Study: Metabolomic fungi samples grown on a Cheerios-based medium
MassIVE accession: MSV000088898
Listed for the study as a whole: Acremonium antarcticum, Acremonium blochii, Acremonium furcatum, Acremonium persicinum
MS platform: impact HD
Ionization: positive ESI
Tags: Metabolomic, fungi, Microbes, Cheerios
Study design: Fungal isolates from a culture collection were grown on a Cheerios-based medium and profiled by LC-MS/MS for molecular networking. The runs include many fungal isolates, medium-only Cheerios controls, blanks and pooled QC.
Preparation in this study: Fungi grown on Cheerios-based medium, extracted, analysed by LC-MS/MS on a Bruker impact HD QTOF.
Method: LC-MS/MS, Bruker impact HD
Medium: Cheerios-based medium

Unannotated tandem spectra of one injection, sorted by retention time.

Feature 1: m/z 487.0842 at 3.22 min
peaks = {
    132.0109: 12,
    132.9937: 14,
    145.1014: 10,
    146.0264: 14,
    148.0431: 13,
    183.1008: 15,
    189.0907: 19,
    196.9997: 70,
    198.9985: 15,
    200.9935: 33,
    201.0906: 25,
    202.9906: 10,
    210.9787: 13,
    212.9756: 9,
    224.9943: 100,
    226.9918: 31,
    239.0147: 14,
    255.0051: 19,
    255.1362: 11,
    257.1172: 10,
    263.0116: 16,
    265.0027: 10,
    275.0103: 17,
    277.0240: 24,
    279.0371: 11,
    295.0376: 9,
    305.0235: 16,
    308.9980: 28,
    310.9967: 12,
    319.1663: 13,
    329.0528: 9,
    365.1729: 10,
    383.1855: 16,
    424.0617: 30,
    426.0563: 9,
    450.0787: 11
}

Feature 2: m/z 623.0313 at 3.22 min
peaks = {
    269.9348: 4,
    331.9535: 9,
    351.9617: 6,
    393.9698: 14,
    413.9751: 10,
    415.9712: 8,
    455.9869: 17,
    475.9947: 15,
    477.9877: 24,
    540.0056: 84,
    541.0093: 9,
    558.0153: 26,
    559.0211: 4,
    623.0321: 100
}

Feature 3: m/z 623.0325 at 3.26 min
peaks = {
    269.9399: 5,
    289.9436: 8,
    331.9522: 10,
    351.9594: 7,
    352.9434: 5,
    393.9711: 20,
    413.9767: 12,
    415.9711: 13,
    416.9601: 5,
    455.9898: 14,
    457.9826: 4,
    475.9925: 21,
    477.9868: 33,
    478.9826: 4,
    540.0054: 88,
    541.0100: 12,
    558.0159: 28,
    623.0332: 100
}

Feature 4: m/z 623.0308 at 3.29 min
peaks = {
    329.9583: 4,
    331.9547: 9,
    333.9472: 5,
    351.9590: 6,
    393.9706: 16,
    413.9736: 10,
    415.9716: 13,
    455.9860: 15,
    457.9850: 5,
    475.9941: 19,
    477.9887: 28,
    478.9850: 4,
    540.0054: 74,
    541.0113: 11,
    558.0159: 30,
    559.0201: 4,
    623.0330: 100
}

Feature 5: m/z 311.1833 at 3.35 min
peaks = {
    121.0734: 6,
    123.0806: 8,
    123.1140: 8,
    131.0849: 4,
    137.0961: 6,
    157.1008: 5,
    163.0377: 6,
    177.0153: 4,
    179.0709: 4,
    181.0642: 5,
    183.0779: 5,
    191.0361: 10,
    211.0744: 14,
    221.0598: 5,
    225.0541: 7,
    229.0886: 13,
    237.1117: 4,
    239.0703: 58,
    240.0764: 11,
    243.0658: 5,
    249.0499: 6,
    252.0417: 5,
    255.0639: 14,
    256.0715: 4,
    257.0807: 25,
    258.0890: 5,
    266.0568: 4,
    267.0655: 100,
    268.0646: 13,
    283.0608: 8,
    284.0683: 5,
    285.0762: 43,
    286.0801: 5,
    295.0571: 18,
    309.1647: 14,
    311.1821: 13
}

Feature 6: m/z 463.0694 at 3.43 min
peaks = {
    257.0439: 17,
    258.0490: 3,
    270.0517: 6,
    271.0600: 35,
    272.0647: 7,
    281.0446: 4,
    283.0603: 6,
    285.0755: 41,
    286.0499: 3,
    286.0788: 6,
    295.0601: 5,
    296.0671: 3,
    298.0485: 5,
    299.0549: 11,
    300.0597: 3,
    301.0708: 100,
    302.0737: 17,
    309.0385: 12,
    310.0428: 3,
    313.0711: 36,
    314.0745: 6,
    323.0560: 5,
    324.0633: 12,
    325.0652: 3,
    341.0652: 7,
    345.0431: 11,
    373.0380: 3,
    391.2625: 3,
    409.2741: 11,
    410.2769: 3,
    417.0658: 4,
    427.2841: 5,
    435.0751: 10,
    445.0592: 13,
    446.0648: 4,
    463.0698: 26
}

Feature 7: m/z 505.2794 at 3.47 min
peaks = {
    106.0304: 8,
    124.0399: 9,
    139.1119: 19,
    163.1125: 8,
    205.0860: 100,
    206.0875: 15,
    224.9960: 11,
    237.1219: 9,
    239.1430: 9,
    265.0268: 7,
    265.1233: 19,
    265.1594: 9,
    267.1360: 10,
    267.1753: 33,
    277.1587: 16,
    278.1624: 7,
    283.1314: 7,
    285.1804: 9,
    295.1700: 33,
    296.1694: 7,
    305.1524: 21,
    306.1570: 9,
    311.1622: 7,
    313.1799: 9,
    321.1476: 8,
    323.1635: 51,
    324.1684: 13,
    341.1759: 26,
    342.1758: 9,
    351.1592: 10,
    369.1682: 11,
    397.1644: 10,
    451.2499: 31,
    452.2556: 11,
    469.2637: 8,
    503.2937: 7
}

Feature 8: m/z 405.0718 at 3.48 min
peaks = {
    123.0397: 1,
    228.0376: 3,
    241.0463: 2,
    244.0361: 3,
    256.0352: 2,
    256.0702: 2,
    257.0429: 4,
    269.0445: 28,
    270.0494: 7,
    271.0589: 37,
    272.0635: 6,
    281.0462: 3,
    282.0549: 2,
    283.0589: 6,
    284.0661: 6,
    285.0762: 7,
    286.0706: 2,
    294.0557: 1,
    295.0572: 2,
    297.0405: 1,
    297.0750: 2,
    299.0919: 9,
    300.0577: 1,
    300.0935: 2,
    301.0676: 4,
    309.0768: 3,
    312.0614: 6,
    327.0861: 39,
    328.0901: 8,
    345.0974: 100,
    346.0997: 23,
    347.1027: 4,
    364.1128: 1,
    387.1066: 13,
    388.1138: 2,
    405.0725: 3
}

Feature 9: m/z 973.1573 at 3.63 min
peaks = {
    121.0639: 4,
    189.0575: 3,
    224.9954: 5,
    251.0084: 4,
    265.0254: 4,
    277.0259: 9,
    279.0357: 6,
    295.0360: 45,
    296.0409: 9,
    297.0344: 13,
    303.0429: 4,
    305.0569: 3,
    321.0539: 9,
    323.0469: 4,
    329.0583: 6,
    347.0683: 100,
    348.0734: 20,
    349.0661: 27,
    350.0693: 4,
    353.0250: 4,
    365.0797: 50,
    366.0832: 13,
    367.0767: 14,
    368.0800: 3,
    379.0406: 3,
    381.0219: 5,
    399.0291: 11,
    401.0278: 4,
    425.0479: 3,
    469.0720: 16,
    471.0692: 5,
    483.2743: 4,
    487.0813: 10,
    509.0639: 5,
    510.0675: 4,
    511.0623: 4
}

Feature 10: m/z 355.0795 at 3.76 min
peaks = {
    97.0636: 2,
    107.0841: 2,
    123.0798: 3,
    137.0941: 1,
    147.1167: 2,
    181.0835: 2,
    225.0099: 2,
    253.0488: 11,
    267.0279: 1,
    268.0340: 2,
    269.0408: 2,
    271.0176: 3,
    280.0383: 3,
    281.0452: 8,
    282.0513: 3,
    283.0581: 2,
    284.0707: 2,
    296.0366: 2,
    297.0368: 6,
    308.0300: 1,
    309.0387: 28,
    310.0414: 3,
    311.0554: 30,
    312.0627: 17,
    313.0649: 3,
    325.0338: 12,
    326.0378: 3,
    326.0791: 1,
    327.0868: 5,
    337.0348: 65,
    338.0378: 13,
    339.0454: 4,
    340.0582: 100,
    341.0610: 23,
    342.0656: 3,
    355.0809: 69
}

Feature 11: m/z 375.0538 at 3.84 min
peaks = {
    243.0646: 2,
    257.0443: 6,
    257.0810: 5,
    267.0655: 10,
    268.0353: 2,
    268.0667: 2,
    269.0453: 3,
    270.0488: 2,
    271.0594: 7,
    272.0644: 2,
    281.0445: 2,
    283.0616: 2,
    284.0655: 2,
    285.0758: 14,
    286.0778: 3,
    295.0244: 18,
    295.0591: 31,
    296.0278: 4,
    296.0633: 6,
    297.0342: 3,
    300.0081: 12,
    300.0613: 2,
    301.0117: 2,
    301.0718: 7,
    313.0706: 47,
    314.0752: 11,
    315.0323: 2,
    315.0739: 2,
    342.0198: 35,
    343.0225: 8,
    344.0167: 2,
    347.0600: 4,
    357.0428: 100,
    358.0462: 22,
    359.0445: 6,
    375.0540: 8
}

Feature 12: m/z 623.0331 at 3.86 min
peaks = {
    269.9373: 4,
    291.9417: 5,
    331.9558: 8,
    393.9702: 13,
    413.9751: 8,
    415.9702: 6,
    455.9878: 16,
    457.9774: 4,
    475.9938: 14,
    477.9894: 29,
    478.9867: 4,
    540.0054: 77,
    541.0006: 8,
    558.0148: 28,
    623.0320: 100
}

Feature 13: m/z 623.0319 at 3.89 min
peaks = {
    331.9535: 7,
    351.9605: 6,
    393.9725: 18,
    395.9688: 5,
    413.9751: 8,
    415.9704: 11,
    455.9886: 14,
    457.9891: 7,
    475.9945: 17,
    477.9891: 31,
    478.9850: 4,
    540.0052: 93,
    541.0113: 12,
    558.0155: 28,
    623.0328: 100
}

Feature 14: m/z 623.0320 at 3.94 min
peaks = {
    289.9421: 5,
    329.9569: 4,
    331.9522: 7,
    351.9585: 6,
    393.9728: 13,
    413.9760: 11,
    415.9730: 10,
    455.9878: 15,
    457.9830: 6,
    475.9941: 17,
    477.9906: 26,
    540.0076: 77,
    541.0085: 8,
    558.0140: 28,
    623.0319: 100
}

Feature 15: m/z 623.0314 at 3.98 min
peaks = {
    269.9381: 4,
    289.9435: 4,
    331.9541: 5,
    343.1124: 4,
    351.9623: 5,
    393.9690: 11,
    395.9653: 3,
    413.9769: 7,
    415.9714: 6,
    455.9887: 14,
    457.9885: 5,
    475.9949: 12,
    476.9993: 4,
    477.9896: 25,
    540.0055: 70,
    541.0100: 8,
    558.0135: 24,
    623.0311: 100
}

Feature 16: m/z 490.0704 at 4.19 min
peaks = {
    97.0641: 5,
    109.0632: 6,
    123.0414: 6,
    123.0791: 5,
    125.0597: 4,
    137.0948: 6,
    147.0792: 4,
    149.0942: 5,
    161.0944: 10,
    165.0914: 4,
    185.1096: 5,
    187.1110: 5,
    205.0826: 5,
    209.0833: 6,
    213.1014: 11,
    241.1205: 7,
    258.1246: 8,
    271.1412: 5,
    279.0674: 10,
    285.1163: 5,
    291.1298: 4,
    306.0096: 4,
    309.0757: 10,
    320.0196: 7,
    321.0130: 100,
    322.0119: 25,
    323.0062: 15,
    325.1823: 4,
    328.0298: 5,
    329.0275: 31,
    330.0280: 10,
    331.0579: 6,
    335.1639: 7,
    336.0355: 19,
    346.0415: 8,
    371.1945: 4
}

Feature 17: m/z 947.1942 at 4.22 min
peaks = {
    115.0740: 3,
    123.0770: 3,
    137.0562: 8,
    143.1023: 3,
    197.0778: 3,
    209.0798: 3,
    211.0936: 5,
    223.0889: 3,
    251.1205: 3,
    255.1202: 5,
    261.0391: 3,
    261.1481: 4,
    297.1314: 3,
    309.0726: 3,
    327.1442: 3,
    331.0576: 100,
    332.0615: 25,
    339.0847: 4,
    381.2331: 3,
    443.2752: 3,
    453.2078: 3,
    461.2898: 11,
    471.2148: 3,
    483.2743: 6,
    485.2834: 3,
    495.2796: 3,
    497.2343: 3,
    501.2808: 4,
    511.2352: 3,
    517.2430: 4,
    518.2680: 3,
    531.2585: 3,
    533.2818: 3,
    545.2438: 3,
    584.2538: 7,
    585.2597: 3
}

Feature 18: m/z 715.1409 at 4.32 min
peaks = {
    97.0665: 3,
    123.0404: 7,
    137.0573: 5,
    181.0822: 5,
    193.0850: 5,
    197.0778: 8,
    207.1002: 3,
    209.0779: 3,
    211.0963: 3,
    237.1062: 2,
    239.1251: 3,
    253.1421: 2,
    255.1200: 5,
    269.1283: 3,
    281.1347: 4,
    283.1088: 3,
    295.1508: 4,
    309.1698: 3,
    323.1532: 3,
    341.1576: 3,
    355.0791: 4,
    359.2187: 2,
    361.0687: 100,
    362.0717: 22,
    363.0767: 3,
    363.1771: 4,
    363.2120: 10,
    365.1948: 4,
    377.0636: 32,
    378.0683: 8,
    379.0923: 8,
    379.1767: 3,
    381.1865: 4,
    383.1679: 4,
    411.1971: 2,
    527.0438: 5
}

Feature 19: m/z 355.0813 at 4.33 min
peaks = {
    238.0626: 3,
    259.0598: 4,
    265.0496: 6,
    266.0569: 5,
    269.0446: 2,
    271.0600: 23,
    272.0634: 2,
    281.0447: 12,
    282.0518: 8,
    283.0564: 3,
    293.0445: 7,
    294.0516: 26,
    295.0558: 7,
    297.0397: 32,
    297.0748: 8,
    298.0417: 6,
    299.0541: 4,
    309.0402: 2,
    310.0473: 40,
    311.0536: 23,
    312.0602: 8,
    313.0654: 2,
    322.0472: 77,
    323.0503: 18,
    324.0572: 3,
    325.0356: 33,
    325.0709: 60,
    326.0384: 8,
    326.0753: 10,
    327.0872: 8,
    328.0913: 2,
    339.0495: 2,
    340.0575: 80,
    341.0616: 15,
    342.0651: 2,
    355.0816: 100
}

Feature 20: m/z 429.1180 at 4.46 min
peaks = {
    145.0281: 1,
    173.0226: 4,
    174.0293: 2,
    177.0543: 10,
    201.0177: 7,
    205.0489: 2,
    229.0127: 16,
    230.0155: 2,
    232.0365: 1,
    233.0440: 23,
    234.0471: 3,
    247.0236: 3,
    261.0392: 100,
    262.0426: 14,
    263.0444: 2,
    309.0385: 3,
    397.0915: 7,
    398.0964: 1
}

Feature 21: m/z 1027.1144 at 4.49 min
peaks = {
    325.0699: 5,
    688.0307: 8,
    689.0319: 4,
    700.0511: 6,
    701.0563: 6,
    702.0466: 100,
    703.0514: 100,
    704.0556: 33,
    705.0555: 14,
    706.0587: 5,
    707.0536: 3
}

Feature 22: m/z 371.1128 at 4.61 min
peaks = {
    95.0486: 2,
    97.0644: 3,
    107.0847: 3,
    109.0651: 3,
    109.1002: 6,
    113.0602: 3,
    119.0847: 5,
    121.1002: 4,
    123.0794: 12,
    123.1154: 3,
    133.0993: 3,
    137.0593: 3,
    137.0937: 6,
    139.0762: 3,
    139.1107: 3,
    161.0930: 3,
    169.0868: 3,
    256.0360: 4,
    259.0630: 7,
    271.0596: 32,
    272.0623: 5,
    281.0442: 19,
    282.0482: 15,
    283.0518: 3,
    297.0769: 13,
    298.0799: 4,
    299.0563: 9,
    299.0929: 4,
    309.0352: 5,
    310.0478: 70,
    311.0483: 16,
    325.0713: 100,
    326.0724: 19,
    327.0745: 3,
    369.1909: 3,
    371.1099: 12
}

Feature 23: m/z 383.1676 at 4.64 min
peaks = {
    97.0653: 5,
    109.1000: 4,
    111.0789: 3,
    113.0616: 2,
    119.0845: 3,
    121.0603: 6,
    121.0997: 6,
    122.0682: 2,
    123.0403: 6,
    123.0800: 6,
    131.0704: 2,
    135.0787: 5,
    137.0551: 4,
    137.0940: 2,
    145.1019: 3,
    151.0737: 3,
    153.0535: 3,
    161.0969: 3,
    165.0498: 3,
    169.0463: 2,
    169.0865: 2,
    179.1051: 3,
    195.1026: 3,
    235.1274: 2,
    255.1322: 3,
    297.0354: 6,
    301.0328: 7,
    302.0417: 2,
    309.0368: 5,
    311.0498: 2,
    325.0710: 12,
    327.0499: 24,
    328.0515: 6,
    353.0659: 100,
    354.0694: 16,
    381.1850: 2
}

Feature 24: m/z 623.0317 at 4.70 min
peaks = {
    97.0651: 4,
    289.9422: 5,
    290.9268: 4,
    331.9532: 6,
    351.9584: 4,
    393.9699: 15,
    413.9786: 7,
    415.9737: 9,
    455.9874: 15,
    457.9885: 5,
    475.9932: 18,
    477.9897: 28,
    478.9841: 4,
    540.0062: 83,
    541.0077: 10,
    558.0161: 29,
    623.0316: 100
}

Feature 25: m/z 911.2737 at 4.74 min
peaks = {
    203.0314: 1,
    291.0863: 14,
    292.0890: 4,
    293.0930: 1,
    310.0603: 2,
    313.0683: 64,
    314.0721: 10,
    315.0727: 2,
    435.1042: 1,
    449.1215: 2,
    467.1314: 100,
    468.1347: 24,
    469.1371: 4
}

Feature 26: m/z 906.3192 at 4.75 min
peaks = {
    181.0488: 1,
    291.0862: 100,
    292.0897: 15,
    293.0909: 3,
    310.0591: 5,
    313.0679: 46,
    314.0725: 2,
    387.0936: 2,
    435.1051: 1,
    467.1314: 56,
    468.1357: 3
}

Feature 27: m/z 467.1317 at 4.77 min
peaks = {
    95.0845: 9,
    97.0636: 9,
    99.0448: 18,
    107.0842: 11,
    111.0832: 9,
    122.0978: 8,
    123.0395: 23,
    123.0815: 10,
    131.0851: 7,
    137.0941: 7,
    153.0547: 10,
    157.0955: 7,
    163.0741: 11,
    165.0521: 9,
    177.1255: 8,
    179.1045: 12,
    180.1138: 7,
    193.0828: 12,
    197.0801: 7,
    209.0778: 16,
    221.1131: 7,
    223.0945: 20,
    235.1300: 7,
    237.1170: 10,
    251.0898: 7,
    251.1231: 17,
    253.1426: 11,
    265.1063: 7,
    265.1386: 7,
    267.1214: 18,
    313.0687: 100,
    314.0704: 10,
    409.2682: 7,
    465.2078: 7,
    465.2784: 11,
    467.1336: 10
}

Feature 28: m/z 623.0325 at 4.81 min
peaks = {
    287.9479: 4,
    289.9402: 5,
    331.9541: 5,
    333.9488: 4,
    351.9619: 7,
    373.9641: 6,
    393.9694: 15,
    413.9747: 10,
    415.9714: 8,
    455.9885: 12,
    457.9847: 5,
    475.9926: 14,
    477.9876: 33,
    478.9944: 5,
    540.0049: 80,
    541.0062: 9,
    558.0166: 25,
    623.0324: 100
}

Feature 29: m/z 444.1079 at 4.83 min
peaks = {
    91.0535: 4,
    109.1006: 2,
    123.0793: 3,
    159.0799: 2,
    179.1044: 3,
    233.0427: 3,
    243.0663: 2,
    255.0666: 8,
    265.0507: 3,
    266.0583: 3,
    281.0811: 5,
    283.0605: 3,
    291.0894: 6,
    294.0524: 17,
    295.0561: 5,
    299.0905: 3,
    309.0757: 80,
    310.0786: 13,
    311.0851: 2,
    327.0866: 100,
    328.0889: 20,
    369.0664: 5,
    382.1068: 3,
    383.0786: 2,
    384.0859: 4,
    394.0722: 10,
    395.0752: 5,
    411.0733: 16,
    412.0765: 5,
    413.0741: 2,
    426.0966: 25,
    427.1017: 6,
    428.1040: 2,
    429.0850: 14,
    430.0902: 4,
    444.1094: 38
}

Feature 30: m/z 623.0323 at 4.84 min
peaks = {
    97.0654: 4,
    123.0404: 5,
    123.0806: 5,
    155.0715: 6,
    181.0840: 6,
    195.0620: 6,
    269.9391: 4,
    281.0988: 13,
    289.9435: 5,
    331.9559: 7,
    351.9604: 6,
    353.9541: 6,
    367.1338: 18,
    393.9711: 14,
    413.9780: 9,
    415.9739: 12,
    453.1719: 8,
    455.9897: 11,
    457.9810: 5,
    475.9949: 20,
    477.9917: 28,
    478.9928: 5,
    539.2093: 9,
    540.0084: 74,
    541.0128: 8,
    558.0178: 25,
    623.0317: 100
}
